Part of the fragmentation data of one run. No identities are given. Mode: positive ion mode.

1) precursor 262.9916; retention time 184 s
245.105 33 | 232.097 33 | 217.012 33 | 216.064 33 | 201.082 33 | 171.068 33 | 164.063 33 | 162.190 29 | 161.961 29 | 161.076 33 | 149.077 33 | 139.026 33 | 136.062 33 | 133.992 33 | 127.102 33 | 115.024 67 | 104.993 100 | 101.008 33 | 88.081 33 | 86.100 33 | 84.050 33 | 70.029 33

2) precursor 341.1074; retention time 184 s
297.210 25 | 264.075 50 | 258.975 50 | 256.968 100 | 247.061 25 | 243.125 25 | 241.993 25 | 229.051 21 | 222.051 25 | 214.959 75 | 210.060 25 | 196.940 25 | 192.058 50 | 176.915 25 | 176.147 25 | 172.942 25 | 166.090 25 | 150.038 25 | 123.046 25 | 100.969 25 | 98.980 25 | 71.060 25

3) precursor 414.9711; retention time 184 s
403.428 20 | 379.085 20 | 374.037 20 | 339.384 20 | 313.896 20 | 312.016 20 | 280.101 20 | 274.981 17 | 273.189 17 | 271.017 17 | 269.958 17 | 269.202 17 | 267.951 20 | 256.975 100 | 241.034 20 | 227.141 20 | 221.877 20 | 215.945 20 | 136.064 20 | 132.055 20 | 98.975 20 | 86.095 20

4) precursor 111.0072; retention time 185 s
87.011 2 | 84.046 2 | 83.065 19 | 82.055 100 | 81.046 36 | 71.953 2 | 70.041 2 | 67.029 2 | 56.964 2 | 56.051 12 | 55.042 6 | 54.034 6 | 42.033 4

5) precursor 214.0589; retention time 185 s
197.098 50 | 172.933 50 | 157.175 43 | 154.926 43 | 154.196 43 | 150.974 43 | 150.865 43 | 150.169 43 | 149.924 43 | 146.989 43 | 146.062 43 | 132.888 50 | 130.048 50 | 118.088 50 | 105.962 50 | 102.018 50 | 98.978 100 | 95.038 50 | 82.058 100 | 81.054 100 | 72.084 50 | 56.965 50

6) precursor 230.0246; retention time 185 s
226.100 33 | 184.095 33 | 164.151 29 | 162.024 29 | 161.911 29 | 157.087 29 | 156.957 29 | 149.990 29 | 147.056 29 | 144.979 29 | 142.168 29 | 141.964 29 | 140.928 29 | 137.926 29 | 124.012 100 | 106.964 33 | 98.957 33 | 97.996 33 | 97.004 33 | 84.079 67 | 68.921 33 | 43.014 33

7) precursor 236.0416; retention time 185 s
236.042 50 | 218.889 50 | 177.152 50 | 171.208 43 | 171.026 43 | 170.031 43 | 169.094 43 | 168.096 43 | 167.897 43 | 162.997 43 | 161.872 43 | 147.061 50 | 136.062 50 | 124.111 50 | 123.050 50 | 122.104 50 | 120.081 50 | 113.063 100 | 110.098 100 | 98.980 50 | 46.899 50 | 45.034 50

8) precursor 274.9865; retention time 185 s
258.152 8 | 257.275 8 | 231.072 8 | 213.108 8 | 193.039 17 | 192.912 8 | 188.198 8 | 185.045 8 | 184.032 17 | 172.125 7 | 171.048 8 | 169.884 8 | 167.957 7 | 166.193 7 | 166.021 8 | 142.054 8 | 140.000 8 | 128.007 8 | 105.064 8 | 98.979 100 | 83.065 8 | 57.063 8

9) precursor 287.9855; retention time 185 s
208.998 4 | 208.825 4 | 205.980 4 | 204.991 4 | 202.131 4 | 200.831 4 | 200.015 5 | 198.125 4 | 196.922 4 | 179.007 5 | 167.983 5 | 149.036 5 | 148.041 5 | 142.016 5 | 138.025 5 | 132.993 5 | 124.011 14 | 107.090 5 | 88.078 10 | 85.032 100 | 60.084 10 | 57.073 5

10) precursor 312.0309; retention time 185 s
268.033 6 | 252.004 10 | 230.022 6 | 186.029 100 | 180.089 10 | 166.875 3 | 160.005 3 | 159.008 3 | 150.059 3 | 149.000 3 | 142.024 10 | 138.030 6 | 137.048 6 | 136.065 16 | 134.907 3 | 124.014 62 | 98.957 3 | 97.993 6 | 93.977 3 | 85.032 6 | 51.053 3 | 45.035 3

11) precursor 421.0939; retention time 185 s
421.089 27 | 419.226 14 | 377.103 14 | 376.268 68 | 338.983 14 | 333.081 41 | 300.375 14 | 290.035 14 | 284.806 27 | 275.202 12 | 274.007 12 | 272.745 12 | 268.079 14 | 256.977 41 | 230.024 27 | 196.132 14 | 186.033 100 | 180.986 14 | 154.133 14 | 124.012 41 | 104.990 14 | 69.949 14

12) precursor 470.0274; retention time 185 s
453.191 25 | 452.210 25 | 435.099 25 | 427.984 25 | 411.019 25 | 410.017 75 | 409.192 25 | 388.015 100 | 380.056 25 | 376.268 100 | 366.984 25 | 312.026 50 | 303.909 25 | 252.004 25 | 240.993 25 | 214.958 25 | 213.995 25 | 121.100 25 | 62.043 21 | 60.999 21 | 53.068 25 | 51.902 25

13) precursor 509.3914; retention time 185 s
509.389 31 | 483.671 10 | 449.179 10 | 430.301 10 | 427.092 10 | 413.842 10 | 399.342 10 | 397.869 10 | 388.013 10 | 315.206 9 | 315.007 9 | 314.827 9 | 312.036 10 | 311.904 9 | 294.975 10 | 279.111 10 | 259.814 10 | 184.077 100 | 160.176 10 | 137.066 10 | 134.018 10 | 86.099 10

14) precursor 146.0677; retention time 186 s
119.073 67 | 118.068 67 | 92.062 100 | 91.066 29 | 87.984 29 | 87.051 33 | 86.005 29 | 85.876 29 | 75.024 29 | 74.000 29 | 72.086 29 | 70.067 33 | 68.906 29 | 66.897 29 | 61.010 33 | 58.069 29 | 57.031 29 | 56.051 29 | 51.989 29 | 48.933 29 | 47.925 29 | 43.020 33

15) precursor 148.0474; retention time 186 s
131.018 3 | 120.050 3 | 119.064 2 | 103.050 2 | 102.039 4 | 92.054 2 | 89.010 3 | 88.044 3 | 86.994 7 | 85.011 39 | 76.021 5 | 70.033 2 | 61.009 4 | 58.996 100 | 57.989 5 | 44.982 3 | 44.051 44 | 43.042 3 | 42.035 5

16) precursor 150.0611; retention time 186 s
150.060 21 | 122.068 21 | 106.066 31 | 95.055 21 | 94.067 69 | 93.103 21 | 87.009 31 | 85.012 21 | 77.039 21 | 70.069 31 | 67.055 100 | 65.038 41 | 61.013 52 | 59.981 10 | 58.998 31 | 57.989 10 | 56.051 21 | 53.041 21 | 51.077 10 | 44.051 21 | 42.036 21 | 41.042 10

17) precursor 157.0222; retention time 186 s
130.069 24 | 122.899 12 | 113.030 6 | 103.052 6 | 98.979 100 | 77.037 12 | 74.931 64 | 71.958 18 | 70.048 6 | 68.021 5 | 67.056 6 | 62.899 5 | 61.012 5 | 60.067 5 | 58.065 6 | 56.969 6 | 54.985 24 | 53.040 5 | 45.930 5 | 44.986 5 | 43.022 12 | 40.970 6

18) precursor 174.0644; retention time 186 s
157.082 17 | 156.072 7 | 146.079 3 | 145.080 3 | 140.062 3 | 138.098 3 | 132.087 3 | 131.089 3 | 130.068 100 | 129.049 3 | 128.054 7 | 119.076 7 | 118.069 3 | 104.059 3 | 98.983 3 | 86.096 7 | 85.032 7 | 74.938 7 | 70.068 3 | 61.010 17 | 56.052 7 | 43.018 7

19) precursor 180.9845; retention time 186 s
98.978 100 | 71.953 4 | 54.986 7

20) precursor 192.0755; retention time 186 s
150.062 5 | 144.070 9 | 133.037 20 | 104.056 57 | 102.058 9 | 98.979 34 | 98.063 77 | 87.030 11 | 85.029 3 | 84.046 6 | 74.025 14 | 68.050 12 | 61.012 97 | 56.051 100 | 43.018 19

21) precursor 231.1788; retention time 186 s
133.037 4 | 104.059 3 | 98.058 6 | 86.098 13 | 76.023 3 | 72.083 100 | 69.071 3 | 68.045 3 | 61.011 4 | 56.052 6 | 55.055 14

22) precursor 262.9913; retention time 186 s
245.090 33 | 243.940 33 | 233.089 67 | 232.079 100 | 231.093 33 | 215.053 33 | 207.967 33 | 199.114 33 | 187.099 29 | 185.198 29 | 185.032 29 | 184.801 29 | 184.034 29 | 182.945 29 | 143.061 67 | 115.021 67 | 106.103 33 | 104.997 100 | 101.011 33 | 98.026 33 | 84.057 33 | 72.083 100

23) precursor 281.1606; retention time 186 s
263.194 14 | 219.157 21 | 193.025 7 | 190.127 7 | 189.111 14 | 180.962 7 | 179.093 7 | 175.004 7 | 168.072 7 | 166.090 7 | 163.099 14 | 152.078 100 | 151.041 7 | 150.026 14 | 149.034 14 | 145.011 7 | 136.065 29 | 134.066 29 | 124.072 7 | 122.064 7 | 98.975 7 | 86.103 14

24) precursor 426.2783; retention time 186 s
365.220 5 | 285.254 100 | 283.971 5 | 274.983 5 | 259.928 5 | 256.977 22 | 254.258 5 | 251.262 5 | 250.189 5 | 229.213 5 | 216.081 5 | 211.216 11 | 197.955 5 | 193.051 5 | 183.851 5 | 155.014 16 | 114.083 5 | 98.978 16 | 95.089 5 | 65.036 5 | 62.064 5 | 44.051 62

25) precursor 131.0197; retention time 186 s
92.081 86 | 90.895 86 | 87.921 86 | 84.967 86 | 78.925 86 | 77.881 86 | 76.952 86 | 75.958 86 | 71.025 100 | 70.073 86 | 69.889 86 | 69.017 86 | 65.884 86 | 58.996 86 | 58.011 86 | 56.977 86 | 53.987 86 | 53.040 86 | 49.014 86 | 44.978 86 | 42.032 86 | 41.038 86

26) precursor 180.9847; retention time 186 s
98.978 100 | 71.953 6 | 54.986 7

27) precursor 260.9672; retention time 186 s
186.120 17 | 185.101 17 | 184.933 17 | 183.089 17 | 182.092 17 | 181.058 17 | 180.193 17 | 177.815 17 | 177.188 17 | 176.941 17 | 175.799 17 | 175.179 17 | 166.166 20 | 158.028 40 | 157.056 40 | 146.064 40 | 131.041 20 | 123.983 20 | 115.962 20 | 102.977 20 | 98.979 100 | 82.029 20

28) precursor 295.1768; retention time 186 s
250.152 10 | 237.021 10 | 234.975 10 | 233.823 10 | 216.011 10 | 198.074 10 | 194.089 8 | 192.107 8 | 186.139 10 | 175.093 10 | 168.860 10 | 159.024 10 | 149.034 10 | 137.048 10 | 136.079 100 | 121.064 10 | 119.058 10 | 112.019 10 | 98.975 20 | 91.057 20 | 86.095 30 | 42.004 10

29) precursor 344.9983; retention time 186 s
267.969 20 | 245.999 20 | 243.304 20 | 232.050 17 | 231.801 17 | 228.235 17 | 227.756 17 | 227.033 17 | 225.150 17 | 224.954 17 | 224.815 17 | 223.061 17 | 222.088 17 | 221.940 17 | 220.888 17 | 218.945 20 | 210.083 20 | 182.043 20 | 136.069 40 | 128.948 20 | 104.996 100 | 78.992 20

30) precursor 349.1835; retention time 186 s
274.147 25 | 228.928 21 | 225.982 21 | 223.028 21 | 221.107 21 | 220.187 21 | 217.165 21 | 215.212 21 | 214.959 21 | 208.887 25 | 206.137 100 | 187.083 25 | 184.927 25 | 151.111 25 | 149.029 50 | 147.083 100 | 144.052 50 | 136.044 25 | 122.075 75 | 104.999 25 | 98.989 25 | 81.048 50

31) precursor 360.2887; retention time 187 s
342.163 7 | 283.200 7 | 272.319 7 | 267.018 7 | 258.970 21 | 240.097 6 | 223.126 14 | 218.989 7 | 214.963 21 | 194.089 7 | 181.168 7 | 157.163 7 | 145.059 14 | 144.107 7 | 137.895 7 | 86.095 7 | 85.030 100 | 83.091 7 | 81.071 7 | 69.002 7 | 60.085 7 | 41.935 7

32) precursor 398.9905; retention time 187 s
360.277 13 | 358.090 13 | 348.205 13 | 310.363 13 | 305.067 13 | 281.342 11 | 274.038 11 | 272.108 11 | 270.125 11 | 256.973 100 | 253.967 26 | 252.110 13 | 206.067 13 | 194.167 13 | 180.983 13 | 129.060 13 | 111.044 13 | 104.088 13 | 82.921 13 | 80.948 13 | 60.033 11 | 59.062 13

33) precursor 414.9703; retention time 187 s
414.970 12 | 321.922 12 | 312.928 12 | 274.969 12 | 269.266 10 | 268.121 10 | 268.015 10 | 264.310 10 | 264.159 10 | 261.312 10 | 259.878 10 | 258.889 10 | 257.909 10 | 256.973 100 | 255.158 10 | 253.206 12 | 240.151 12 | 237.801 12 | 229.164 24 | 142.118 24 | 136.072 12 | 61.092 12

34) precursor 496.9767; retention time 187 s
463.766 33 | 436.243 33 | 414.972 67 | 395.272 33 | 373.290 33 | 338.976 67 | 330.228 29 | 329.393 33 | 325.707 29 | 325.309 29 | 322.732 29 | 320.861 29 | 318.961 29 | 307.298 33 | 256.971 100 | 185.072 33 | 184.085 33 | 180.981 33 | 104.112 67 | 74.933 33 | 60.012 29 | 59.060 29

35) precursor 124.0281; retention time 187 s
121.963 4 | 111.012 13 | 105.931 4 | 97.035 4 | 83.005 13 | 81.052 4 | 80.051 4 | 79.045 4 | 74.873 4 | 72.959 4 | 72.065 4 | 69.948 4 | 69.049 8 | 68.048 4 | 65.914 4 | 64.934 4 | 62.011 4 | 56.959 4 | 51.011 4 | 47.909 4 | 44.064 4 | 42.035 100

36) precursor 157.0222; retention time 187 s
130.068 25 | 104.861 5 | 103.054 13 | 101.052 5 | 98.976 100 | 95.067 6 | 82.994 6 | 74.933 44 | 71.954 13 | 70.035 5 | 69.074 5 | 68.956 5 | 67.900 5 | 65.892 5 | 65.084 5 | 63.057 5 | 62.024 5 | 56.965 6 | 54.985 19 | 54.066 5 | 42.920 5 | 42.032 5

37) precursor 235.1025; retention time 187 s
192.156 33 | 191.185 33 | 161.001 29 | 159.036 29 | 158.104 29 | 156.996 29 | 156.073 33 | 155.198 29 | 153.997 29 | 152.076 29 | 151.816 29 | 151.137 33 | 149.120 33 | 148.118 29 | 146.824 29 | 144.090 29 | 136.043 33 | 130.056 33 | 98.983 100 | 82.030 67 | 74.932 33 | 57.069 67

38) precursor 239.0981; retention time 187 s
205.102 4 | 156.973 11 | 152.069 4 | 150.993 3 | 148.080 3 | 145.020 3 | 138.093 4 | 137.989 8 | 126.057 4 | 123.063 4 | 116.982 4 | 98.975 100 | 97.005 4 | 95.028 4 | 85.932 4 | 80.952 4 | 59.064 4 | 54.986 8 | 50.051 3 | 45.035 3 | 44.049 8 | 43.004 4

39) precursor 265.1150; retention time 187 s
223.982 3 | 217.088 4 | 178.079 10 | 148.072 4 | 136.066 100 | 112.042 7 | 84.047 3 | 82.030 14

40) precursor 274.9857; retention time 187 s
247.103 6 | 230.076 6 | 217.094 13 | 198.013 6 | 187.082 6 | 186.851 6 | 180.118 6 | 178.075 13 | 177.068 13 | 174.077 6 | 173.081 6 | 158.086 6 | 152.048 6 | 150.891 6 | 149.055 6 | 148.897 6 | 136.066 100 | 131.025 6 | 119.041 6 | 112.045 13 | 98.978 13 | 82.033 6

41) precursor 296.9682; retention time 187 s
281.071 15 | 280.148 15 | 252.206 15 | 250.136 15 | 236.943 15 | 214.963 100 | 197.169 12 | 196.952 44 | 196.142 15 | 180.095 15 | 172.957 15 | 163.009 15 | 154.932 44 | 151.180 15 | 149.024 15 | 137.086 15 | 136.066 15 | 123.083 15 | 112.924 15 | 98.981 15 | 80.949 15 | 65.024 29

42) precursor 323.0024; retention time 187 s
306.222 9 | 305.229 9 | 279.105 9 | 258.998 9 | 240.993 100 | 220.961 9 | 220.806 8 | 220.245 8 | 214.950 9 | 205.811 8 | 196.948 9 | 182.987 9 | 98.978 58 | 73.083 18 | 68.019 9 | 59.059 9 | 58.048 9 | 56.920 8 | 56.052 8 | 54.996 8 | 52.954 8 | 49.009 8

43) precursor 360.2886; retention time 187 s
360.287 30 | 258.975 7 | 256.964 7 | 241.978 7 | 240.997 15 | 240.147 7 | 218.177 7 | 214.959 15 | 205.108 7 | 196.952 7 | 181.172 7 | 163.153 7 | 157.056 15 | 145.052 15 | 144.107 15 | 103.043 15 | 98.982 22 | 97.073 7 | 95.086 7 | 85.029 100 | 60.084 15 | 55.057 7

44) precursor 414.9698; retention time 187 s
405.666 12 | 383.266 12 | 360.287 12 | 355.107 23 | 332.997 12 | 313.926 12 | 312.935 12 | 302.156 12 | 284.038 12 | 274.976 12 | 273.989 12 | 271.904 10 | 271.788 10 | 256.971 100 | 256.129 12 | 214.979 12 | 198.191 12 | 163.139 12 | 159.098 12 | 136.067 35 | 108.122 12 | 85.029 12

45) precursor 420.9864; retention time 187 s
404.148 33 | 376.280 67 | 338.968 100 | 332.930 33 | 292.167 33 | 284.114 33 | 280.911 33 | 274.983 33 | 256.977 100 | 217.924 33 | 190.063 67 | 180.990 33 | 151.028 33 | 137.061 33 | 136.064 33 | 104.995 67 | 81.872 33 | 77.902 33 | 60.987 29 | 56.003 29 | 49.905 29 | 41.979 33

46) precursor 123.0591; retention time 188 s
106.028 5 | 96.054 5 | 82.062 5 | 81.045 5 | 80.051 100 | 79.044 5 | 78.035 58 | 72.954 4 | 69.910 4 | 68.966 4 | 68.052 4 | 65.043 4 | 57.079 4 | 55.903 4 | 55.042 4 | 53.041 14 | 52.024 4 | 44.017 4 | 43.032 4 | 42.910 4 | 42.036 43 | 41.028 10

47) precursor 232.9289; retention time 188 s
215.082 25 | 176.959 21 | 170.991 21 | 169.970 21 | 168.050 21 | 164.937 21 | 164.149 21 | 163.811 21 | 163.192 21 | 163.083 21 | 161.074 21 | 158.866 21 | 156.834 21 | 156.143 21 | 155.066 25 | 146.067 50 | 144.077 25 | 130.894 25 | 100.022 25 | 98.979 100 | 58.073 25 | 43.002 25

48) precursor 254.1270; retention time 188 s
254.128 100 | 238.102 4 | 213.086 8 | 212.075 11 | 211.092 4 | 210.140 8 | 200.057 4 | 196.099 4 | 194.928 4 | 185.063 4 | 178.092 4 | 177.811 3 | 177.221 4 | 169.096 4 | 168.078 4 | 157.071 4 | 152.918 4 | 114.041 4 | 106.092 4 | 98.976 36 | 71.952 8 | 45.033 4

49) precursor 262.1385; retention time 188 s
254.126 75 | 219.191 50 | 202.111 50 | 175.009 50 | 167.830 25 | 166.090 25 | 162.902 25 | 142.095 25 | 134.104 25 | 124.077 50 | 123.050 25 | 113.058 25 | 102.974 25 | 100.981 100 | 98.971 25 | 98.060 50 | 95.051 25 | 90.058 25 | 67.053 25 | 56.964 25 | 46.065 25 | 44.041 25

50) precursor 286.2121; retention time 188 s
269.077 4 | 227.137 9 | 223.981 4 | 213.999 4 | 200.978 4 | 194.022 4 | 166.090 9 | 144.102 9 | 138.056 4 | 137.058 4 | 136.061 18 | 125.099 9 | 124.834 4 | 107.972 4 | 107.095 4 | 97.107 4 | 95.092 4 | 85.030 100 | 83.087 4 | 60.082 13 | 55.060 4 | 43.019 4

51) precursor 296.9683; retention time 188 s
265.028 20 | 252.203 40 | 232.982 40 | 227.116 20 | 215.113 20 | 214.963 100 | 196.954 80 | 172.948 40 | 154.939 40 | 150.059 20 | 149.033 40 | 137.081 20 | 135.118 20 | 124.011 20 | 109.054 20 | 98.975 20 | 95.088 20 | 87.103 20 | 85.028 20 | 83.983 20 | 80.954 20 | 69.883 20

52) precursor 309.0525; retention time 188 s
291.130 13 | 256.986 26 | 227.018 26 | 214.934 13 | 196.954 11 | 185.987 13 | 184.833 13 | 183.006 13 | 182.035 13 | 170.069 26 | 167.001 26 | 142.008 26 | 136.070 26 | 122.078 13 | 109.862 13 | 108.014 26 | 98.976 26 | 72.947 13 | 59.059 100 | 57.986 13 | 56.966 11 | 42.034 26

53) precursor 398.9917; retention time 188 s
393.664 19 | 378.674 19 | 353.945 19 | 313.915 19 | 309.887 19 | 283.115 16 | 280.974 16 | 278.736 16 | 274.990 16 | 273.854 16 | 272.722 16 | 271.925 16 | 269.181 16 | 268.881 16 | 263.219 16 | 262.770 16 | 258.930 19 | 256.977 100 | 213.229 19 | 180.987 38 | 71.087 19 | 59.061 19

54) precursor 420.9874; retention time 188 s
376.282 100 | 338.991 17 | 300.830 9 | 286.147 7 | 285.765 7 | 283.969 7 | 282.222 7 | 281.297 7 | 280.273 7 | 280.139 7 | 279.342 7 | 279.036 7 | 274.978 9 | 262.980 9 | 256.977 35 | 229.794 9 | 201.201 9 | 200.128 9 | 180.983 17 | 137.064 9 | 136.054 9 | 104.992 35

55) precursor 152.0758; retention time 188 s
152.078 61 | 133.059 11 | 124.023 11 | 110.069 11 | 108.084 44 | 107.077 22 | 106.064 22 | 96.904 11 | 93.062 33 | 92.052 100 | 91.052 11 | 80.054 11 | 79.057 11 | 77.041 22 | 67.056 11 | 65.043 22 | 58.892 11 | 57.027 9 | 55.007 9 | 48.998 9 | 46.900 9 | 43.978 9

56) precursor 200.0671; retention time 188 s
98.978 100 | 76.929 2 | 71.953 4 | 54.985 6

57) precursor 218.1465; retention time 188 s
157.082 7 | 147.058 8 | 145.079 100 | 130.074 4 | 128.051 3 | 118.071 11 | 99.981 3 | 98.979 18 | 91.056 3 | 84.084 3 | 74.027 3

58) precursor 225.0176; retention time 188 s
216.995 11 | 208.184 21 | 207.158 11 | 186.859 11 | 179.167 11 | 166.105 11 | 145.999 9 | 145.081 54 | 143.031 11 | 139.115 11 | 124.026 54 | 111.007 43 | 110.061 11 | 105.038 21 | 101.955 100 | 101.010 93 | 96.084 43 | 95.086 21 | 82.999 91 | 77.040 11 | 72.086 21 | 70.029 21

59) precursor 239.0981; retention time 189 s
221.967 3 | 221.101 3 | 176.173 3 | 166.163 3 | 159.176 3 | 157.019 3 | 155.093 3 | 154.076 3 | 153.059 3 | 151.986 3 | 151.086 3 | 137.995 3 | 126.058 3 | 123.059 3 | 102.093 3 | 101.950 3 | 101.010 3 | 98.979 100 | 84.086 3 | 80.949 6 | 60.045 3 | 54.983 3

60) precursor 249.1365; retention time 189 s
190.899 6 | 158.105 11 | 151.131 5 | 150.062 6 | 145.106 11 | 137.113 6 | 133.035 11 | 130.055 6 | 127.094 6 | 118.091 6 | 106.974 11 | 104.056 39 | 98.980 17 | 84.082 6 | 74.061 11 | 72.082 100 | 61.011 39 | 59.050 6 | 57.071 6 | 56.965 6 | 56.050 73 | 55.057 11

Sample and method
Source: Homo sapiens
Instrument: ABI Sciex 6600 TripleTOF
Genotype: YEATS9 knockdown
Strain: MCF-7
Material: breast cancer cells
This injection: sample source: MCF-7 cell; chromatography: Reversed phase; ACQUITY UPLC BEH Amide (100 x 2.1mm,1.7um)
Data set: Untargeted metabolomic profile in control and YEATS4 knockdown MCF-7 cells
